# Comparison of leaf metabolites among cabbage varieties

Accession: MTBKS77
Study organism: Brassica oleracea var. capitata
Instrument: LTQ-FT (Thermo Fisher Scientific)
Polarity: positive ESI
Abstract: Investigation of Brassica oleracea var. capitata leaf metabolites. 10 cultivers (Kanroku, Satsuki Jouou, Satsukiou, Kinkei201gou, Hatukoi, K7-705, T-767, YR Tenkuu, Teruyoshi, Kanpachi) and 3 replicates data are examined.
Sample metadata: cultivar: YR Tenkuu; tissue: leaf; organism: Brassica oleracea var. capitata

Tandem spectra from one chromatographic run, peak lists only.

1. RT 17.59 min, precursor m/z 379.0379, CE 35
strong (>30%): 309.986 310.988

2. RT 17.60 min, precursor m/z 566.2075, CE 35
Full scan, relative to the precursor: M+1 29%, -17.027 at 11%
strong (>30%): 224.958 350.831 425.821 453.507 531.212 538.434
medium (5-30%): 207.098 244.225 293.334 327.334 353.176 369.186 385.468 388.964 394.938 419.106 422.107 468.058 473.504 474.488 505.901 520.409 548.155

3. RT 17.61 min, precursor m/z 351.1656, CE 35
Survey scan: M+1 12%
strong (>30%): 175.160 177.082 333.174 334.231
medium (5-30%): 145.052 157.172 201.121 291.283
weak (<5%): 130.074 236.249 272.215 273.202 289.247 290.303 292.294 307.089 316.154

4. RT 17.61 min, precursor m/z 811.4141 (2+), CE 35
strong (>30%): 680.131 736.305 736.988
medium (5-30%): 666.117 666.988 681.010 722.750 727.841 788.108 788.998 792.961 793.667 801.814 994.478 1065.536 1066.593 1164.584 1165.570 1166.566 1221.659 1222.615
weak (<5%): 308.251 439.223 456.230 538.409 671.109 672.017 682.627 723.663 728.606 738.019 794.553 995.610 1067.539 1223.697 1359.670

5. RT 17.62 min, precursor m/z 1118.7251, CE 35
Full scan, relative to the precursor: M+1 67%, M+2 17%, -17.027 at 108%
strong (>30%): 730.084

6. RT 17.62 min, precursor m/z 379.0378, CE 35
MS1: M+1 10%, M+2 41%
strong (>30%): 309.994 310.959

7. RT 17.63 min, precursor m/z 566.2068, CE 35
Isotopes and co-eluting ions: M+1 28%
strong (>30%): 207.162 225.120 274.185 325.223 333.823 345.136 459.344 498.251 530.734 538.366 547.948 548.778
medium (5-30%): 216.179 292.912 332.702 363.331 391.670 396.267 428.160 478.143 492.526 504.386

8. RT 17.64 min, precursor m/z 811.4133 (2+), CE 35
strong (>30%): 680.486 736.581
medium (5-30%): 666.032 679.855 722.622 727.925 737.440 788.061 793.216 801.671 1065.519 1066.551 1164.557 1165.644 1221.526 1222.592
weak (<5%): 308.359 439.218 456.208 538.403 555.357 609.290 626.218 657.645 667.010 671.320 681.593 723.483 780.375 789.034 794.087 802.533 994.456 995.550 1067.468 1166.686

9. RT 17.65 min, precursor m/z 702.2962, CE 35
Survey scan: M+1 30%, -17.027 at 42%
strong (>30%): 219.205 522.079
medium (5-30%): 236.994 325.278 358.256 372.842 430.350 440.978 442.220 491.272 553.364 571.321 609.185 621.339 680.132 684.944
weak (<5%): 203.254 281.238 353.297 367.954 391.703 458.121 459.976 482.227 539.281 573.246 587.378 658.416 683.696

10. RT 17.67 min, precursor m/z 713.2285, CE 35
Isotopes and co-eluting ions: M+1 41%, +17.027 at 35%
strong (>30%): 359.218 373.207 443.309 505.973 510.665 539.447 540.103 582.127 665.872 677.275 693.949 694.711
medium (5-30%): 357.366 551.235 554.617 577.061 577.703

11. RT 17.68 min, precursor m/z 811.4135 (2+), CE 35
strong (>30%): 680.528 736.572
medium (5-30%): 666.195 679.814 722.729 737.476 788.116 788.875 793.406 801.750 1065.532 1164.586 1165.619 1221.588
weak (<5%): 308.259 439.317 456.221 538.216 555.278 667.208 671.670 681.619 682.426 727.703 728.585 779.824 792.787 794.196 994.399 995.529 1066.583 1067.646 1166.556 1222.575 1358.614 1359.676

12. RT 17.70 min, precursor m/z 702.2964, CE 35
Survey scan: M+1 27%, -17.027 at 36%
strong (>30%): 363.386 409.759 428.783 477.115 540.091 684.354 685.229 686.765
medium (5-30%): 243.959 309.366 341.107 358.062 394.022 412.203 442.372 471.968 503.498 508.167 521.531 522.151 561.480 569.481 640.030 652.310 666.159
weak (<5%): 457.983

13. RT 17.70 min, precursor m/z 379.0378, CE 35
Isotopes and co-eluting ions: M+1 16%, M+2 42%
strong (>30%): 310.050 310.989

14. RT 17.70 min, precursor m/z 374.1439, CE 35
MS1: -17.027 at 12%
strong (>30%): 177.147 195.152
medium (5-30%): 356.327
weak (<5%): 180.219 211.804 308.144 310.158 333.142 339.240 343.234

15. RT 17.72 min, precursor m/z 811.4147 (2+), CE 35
strong (>30%): 680.507 736.728 737.508
medium (5-30%): 666.133 679.760 722.824 788.280 789.079 793.398 1066.502 1164.573 1165.611 1222.583
weak (<5%): 308.334 399.446 421.287 456.175 533.960 666.980 671.512 686.817 723.704 727.696 794.077 801.854 802.617 994.461 995.532 1065.464 1067.404 1166.699 1221.503 1223.661 1224.743 1358.712 1359.938

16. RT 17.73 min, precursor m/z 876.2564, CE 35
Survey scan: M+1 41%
strong (>30%): 369.173 531.091 651.957
medium (5-30%): 489.971 737.101
weak (<5%): 277.251 333.092 351.091 402.109 439.424 478.207 512.967 529.960 610.448 633.966 634.595 703.187 714.205 726.741 757.108 810.264 843.358 845.631 857.566

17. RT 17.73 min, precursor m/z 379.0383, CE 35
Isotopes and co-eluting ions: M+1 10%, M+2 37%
strong (>30%): 309.982 310.974

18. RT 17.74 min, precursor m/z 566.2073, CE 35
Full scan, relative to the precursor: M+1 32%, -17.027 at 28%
strong (>30%): 207.212 225.089
medium (5-30%): 463.383 550.221
weak (<5%): 192.177 310.824 315.371 367.438 379.756 395.271 401.395 431.263 432.231 434.075 435.077 465.230 481.285 502.414 523.209 538.032 548.517 549.527 552.811

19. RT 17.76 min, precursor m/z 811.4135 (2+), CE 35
strong (>30%): 680.091 736.607
medium (5-30%): 666.149 680.910 722.663 737.394 787.824 788.444 793.115 1065.523 1066.526 1164.544 1165.571 1221.632 1222.683
weak (<5%): 308.310 421.231 439.018 456.143 555.335 667.038 723.494 727.672 728.465 738.001 764.105 789.206 793.832 801.376 801.988 994.465 995.520 1136.630 1166.554 1223.594 1359.502

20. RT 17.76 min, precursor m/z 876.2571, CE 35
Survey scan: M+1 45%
strong (>30%): 369.044 530.863 652.073
medium (5-30%): 351.160 489.820 634.379 651.446 810.058
weak (<5%): 448.165 478.389 555.601 568.178 713.636 736.850 744.993 786.772 787.617 801.539 858.491 862.143

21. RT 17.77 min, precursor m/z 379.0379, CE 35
strong (>30%): 310.955
medium (5-30%): 309.960

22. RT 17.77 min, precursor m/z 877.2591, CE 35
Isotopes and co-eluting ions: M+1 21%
strong (>30%): 368.988 370.162 531.003 531.763 652.161 652.940 824.633
medium (5-30%): 289.004 350.161 350.950 352.376 584.248 634.283 634.991 759.535 779.406 792.060 797.111 859.283
weak (<5%): 277.937 309.381 310.144 472.886 490.720 761.633 778.672 827.050

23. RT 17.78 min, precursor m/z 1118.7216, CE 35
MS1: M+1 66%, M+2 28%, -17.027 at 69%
strong (>30%): 1025.630

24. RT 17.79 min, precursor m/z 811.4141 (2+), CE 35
strong (>30%): 680.100 736.579
medium (5-30%): 666.103 681.046 722.620 737.430 788.106 793.716 1065.524 1164.545 1165.649 1221.569
weak (<5%): 308.190 439.275 456.340 538.418 555.450 626.379 666.984 671.484 723.496 727.789 728.482 780.478 788.928 792.760 801.713 994.438 995.506 1066.539 1136.611 1166.698 1222.618 1223.713

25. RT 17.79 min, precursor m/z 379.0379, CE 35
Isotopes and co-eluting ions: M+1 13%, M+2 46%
strong (>30%): 311.010
medium (5-30%): 309.990

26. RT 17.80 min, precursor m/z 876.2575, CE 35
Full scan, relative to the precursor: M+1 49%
strong (>30%): 369.048 531.006 652.025
medium (5-30%): 250.901 350.905 421.199 489.981 676.996 763.304 801.466
weak (<5%): 314.112 542.338 564.083 634.212 647.443 719.210 729.093 732.925 736.626 744.942 793.021 800.339 818.205 836.379 841.942 844.346 853.329 856.970 858.974

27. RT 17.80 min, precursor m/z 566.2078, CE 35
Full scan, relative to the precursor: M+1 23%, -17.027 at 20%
strong (>30%): 207.208 225.141
medium (5-30%): 405.363 493.335 536.314 547.500
weak (<5%): 175.114 181.123 213.861 218.051 240.934 302.302 324.665 341.954 348.170 368.378 369.112 432.450 446.365 447.292 491.541 501.996 507.202 508.429 520.707 529.962 531.011 538.517 548.441 549.487 550.874

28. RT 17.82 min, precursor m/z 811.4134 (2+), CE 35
strong (>30%): 679.911 680.519 736.278 736.983
medium (5-30%): 666.136 722.695 727.647 788.181 788.913 793.682 801.743 1065.503 1066.484 1164.545 1165.588 1221.596 1222.626
weak (<5%): 308.197 421.286 439.134 538.196 626.334 666.902 681.572 723.461 728.490 737.933 780.582 792.823 802.519 994.522 995.665 1067.552 1166.635 1223.580 1359.684

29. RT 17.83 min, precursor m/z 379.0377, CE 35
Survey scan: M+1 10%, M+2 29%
strong (>30%): 309.999 310.986

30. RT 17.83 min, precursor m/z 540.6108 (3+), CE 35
strong (>30%): 347.123 450.994 523.000 531.355
medium (5-30%): 226.106 228.018 232.109 239.118 246.366 294.138 305.104 326.336 327.309 329.241 330.581 338.260 377.258 397.082 433.184 449.244 489.181 490.970 495.323 497.331 522.287 627.272 635.774 676.051 679.727 736.831 755.328 782.465 801.208
weak (<5%): 379.332 466.526 650.089

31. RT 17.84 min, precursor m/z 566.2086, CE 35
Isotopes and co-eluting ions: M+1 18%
strong (>30%): 207.216 225.072
medium (5-30%): 346.112 538.434
weak (<5%): 175.093 221.125 309.387 311.339 338.011 353.389 361.749 368.912 374.133 428.475 429.127 494.259 501.023 501.993 503.106 507.072 522.297 529.150 547.346 548.040 549.256 555.367

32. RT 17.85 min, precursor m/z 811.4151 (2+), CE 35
strong (>30%): 680.101 736.625
medium (5-30%): 665.791 666.544 681.016 723.076 737.510 788.132 788.947 793.738 801.936 1065.525 1066.507 1164.556 1165.585 1221.652
weak (<5%): 308.179 439.030 456.299 538.307 611.617 626.252 671.659 713.898 722.308 727.634 728.348 780.267 792.880 794.504 994.492 995.517 1067.509 1166.708 1222.599 1223.530

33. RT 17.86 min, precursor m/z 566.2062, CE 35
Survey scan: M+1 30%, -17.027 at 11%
strong (>30%): 207.119 225.101
medium (5-30%): 295.098 308.230 333.213 351.063 434.012 446.460 479.325 481.421 488.395 506.382 507.248 538.401 543.601 547.922 556.716
weak (<5%): 175.169 328.203 353.406 417.408 486.218 504.248 512.879 531.050 549.040 550.092

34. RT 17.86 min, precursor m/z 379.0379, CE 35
strong (>30%): 309.974 310.954

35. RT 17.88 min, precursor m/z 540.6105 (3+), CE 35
strong (>30%): 736.308 737.023
medium (5-30%): 249.410 283.291 305.359 327.042 346.566 347.191 348.918 379.160 381.668 440.570 446.951 449.943 491.293 494.968 498.737 509.142 522.415 523.061 626.249 681.980 938.670 1065.644
weak (<5%): 244.780 307.997 309.809 409.118 411.008 425.489 451.338 456.337 483.938 680.141 936.242 1066.772

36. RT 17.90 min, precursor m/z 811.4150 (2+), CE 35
strong (>30%): 680.112 736.636
medium (5-30%): 666.160 680.970 722.713 728.102 737.416 787.891 788.627 793.220 793.955 801.884 1065.511 1066.516 1164.542 1165.570 1166.541 1221.628
weak (<5%): 308.217 439.218 456.104 538.338 555.315 626.501 667.020 671.527 723.526 738.029 994.493 995.574 1067.415 1222.578 1223.640 1359.682

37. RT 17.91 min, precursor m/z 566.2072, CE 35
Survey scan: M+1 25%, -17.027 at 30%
strong (>30%): 207.145 225.267 324.320 438.975 505.855 530.899
medium (5-30%): 334.029 338.128 346.129 378.192 378.987 396.139 404.684 435.276 447.427 453.388 457.128 503.961 507.301 520.134 538.295 548.092 549.372 550.074 551.034
weak (<5%): 437.268

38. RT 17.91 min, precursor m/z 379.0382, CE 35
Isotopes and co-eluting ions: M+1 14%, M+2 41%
strong (>30%): 310.004 311.066

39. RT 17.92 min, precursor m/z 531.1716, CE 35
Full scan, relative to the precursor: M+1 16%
strong (>30%): 369.148
medium (5-30%): 207.145
weak (<5%): 175.110 351.062

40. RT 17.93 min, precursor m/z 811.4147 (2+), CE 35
strong (>30%): 680.115 736.667
medium (5-30%): 666.147 680.947 722.797 737.392 788.145 788.978 793.255 801.694 1065.418 1066.462 1164.606 1165.624 1221.483 1222.648
weak (<5%): 308.195 439.224 456.194 538.301 539.323 626.312 666.990 681.787 723.610 727.294 728.124 738.058 780.559 794.182 802.610 994.485 995.529 1067.543 1166.516 1223.735
